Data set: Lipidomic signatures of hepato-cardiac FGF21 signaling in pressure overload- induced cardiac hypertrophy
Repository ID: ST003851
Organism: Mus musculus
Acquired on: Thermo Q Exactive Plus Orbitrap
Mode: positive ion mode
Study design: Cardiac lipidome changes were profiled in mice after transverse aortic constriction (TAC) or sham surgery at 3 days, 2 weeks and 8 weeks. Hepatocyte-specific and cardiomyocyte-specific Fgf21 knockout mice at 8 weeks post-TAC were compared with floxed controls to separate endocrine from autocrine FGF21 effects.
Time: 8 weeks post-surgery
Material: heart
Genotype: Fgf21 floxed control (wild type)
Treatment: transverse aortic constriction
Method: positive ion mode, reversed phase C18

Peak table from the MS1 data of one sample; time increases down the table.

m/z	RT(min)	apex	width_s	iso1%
183.1687	0.16	3.6e5	21	-
168.1215	0.19	3.2e5	19	-
270.1813	0.22	2.9e5	17	-
163.1079	0.26	3.4e5	10	-
278.2418	0.29	3.5e5	17	-
242.1499	0.32	3.1e5	13	-
320.2809	0.35	3.4e5	12	-
259.1654	0.38	3.1e5	17	-
181.1530	0.41	2.7e5	21	-
264.1820	0.44	3.2e5	15	-
310.2239	0.48	3.3e5	15	-
284.1969	0.48	3.1e5	13	-
188.1647	0.51	3.5e5	38	-
202.1804	0.54	7.5e5	11	-
198.1968	0.63	3.9e5	34	-
267.2292	0.66	4.6e5	17	-
224.1870	0.66	4.3e5	53	-
216.1709	0.70	4.1e5	36	-
151.1120	0.70	3.5e5	15	-
186.1279	0.70	3.2e5	8	-
293.1860	0.76	3.5e5	27	-
263.1947	0.76	3.2e5	13	-
280.2383	0.79	3.4e5	15	-
152.1265	0.83	3.7e5	30	-
170.1290	0.83	3.6e5	17	-
236.2122	0.83	3.3e5	13	-
211.1555	0.86	3.8e5	95	-
193.0974	0.89	3.6e5	102	-
152.0709	0.92	3.7e5	61	-
233.1287	0.92	3.3e5	43	-
170.1371	0.98	3.9e5	108	-
304.2020	0.98	3.2e5	25	-
187.1079	1.01	4.0e5	17	-
238.1075	1.01	3.9e5	55	-
285.1809	1.11	3.7e5	13	-
307.2016	1.14	3.3e5	40	-
236.2122	1.17	3.2e5	21	-
263.1948	1.17	3.1e5	9	-
189.1025	1.26	3.1e5	19	-
202.1803	1.30	3.1e5	21	-
321.2762	1.36	3.1e5	17	-
331.2493	1.40	3.4e5	27	-
284.1969	1.40	3.4e5	12	-
263.1947	1.46	3.4e5	36	-
162.1116	1.49	4.8e5	215	-
170.1290	1.49	3.6e5	23	-
187.1079	1.52	3.3e5	19	-
313.2122	1.52	3.0e5	13	-
661.4938	1.55	3.2e5	19	-
278.2419	1.55	3.2e5	14	-
265.1659	1.58	3.7e5	76	-
285.1809	1.65	3.9e5	19	-
252.1788	1.65	3.8e5	44	-
321.2537	1.65	3.3e5	26	-
283.2381	1.68	3.3e5	15	-
151.1120	1.71	3.6e5	45	-
181.1530	1.84	3.0e5	25	-
317.2336	1.90	3.7e5	40	-
283.2379	1.90	3.7e5	47	-
268.2383	1.90	3.5e5	51	-
280.2382	1.90	3.1e5	12	-
285.3344	1.93	3.6e5	34	-
340.3938	1.93	3.4e5	13	-
218.1542	1.97	3.9e5	110	-
180.1578	1.97	3.6e5	49	-
233.1286	1.97	3.2e5	26	-
231.1605	2.00	3.2e5	11	-
307.2016	2.05	3.8e5	12	-
197.1844	2.05	3.8e5	89	-
221.2014	2.05	3.4e5	17	-
272.2121	2.05	3.2e5	34	-
320.2808	2.05	3.0e5	15	-
163.1079	2.09	3.3e5	23	-
181.1530	2.09	3.0e5	15	-
236.2121	2.12	3.4e5	47	-
304.2019	2.12	3.4e5	59	-
202.1803	2.15	3.4e5	17	-
228.1497	2.19	3.6e5	38	-
263.1947	2.22	3.3e5	15	-
321.2536	2.25	3.8e5	13	-
543.3834	2.31	3.6e5	17	-
189.1025	2.37	3.6e5	36	-
245.1761	2.37	3.5e5	47	-
256.1656	2.37	3.1e5	15	-
163.1079	2.40	3.5e5	12	-
285.3344	2.44	4.0e5	15	-
320.2808	2.44	3.4e5	19	-
283.2016	2.47	3.8e5	108	-
198.1967	2.50	3.5e5	13	-
157.0973	2.53	3.7e5	74	-
180.1578	2.53	3.4e5	15	-
193.1611	2.66	3.2e5	9	-
331.2492	2.72	3.8e5	38	-
221.2013	2.72	3.5e5	17	-
209.2014	2.72	3.2e5	19	-
230.1864	2.75	8.1e5	19	-
216.1708	2.75	6.7e5	95	-
285.1809	2.75	5.8e5	181	-
293.1971	2.75	5.5e5	263	-
187.1079	2.75	5.4e5	66	-
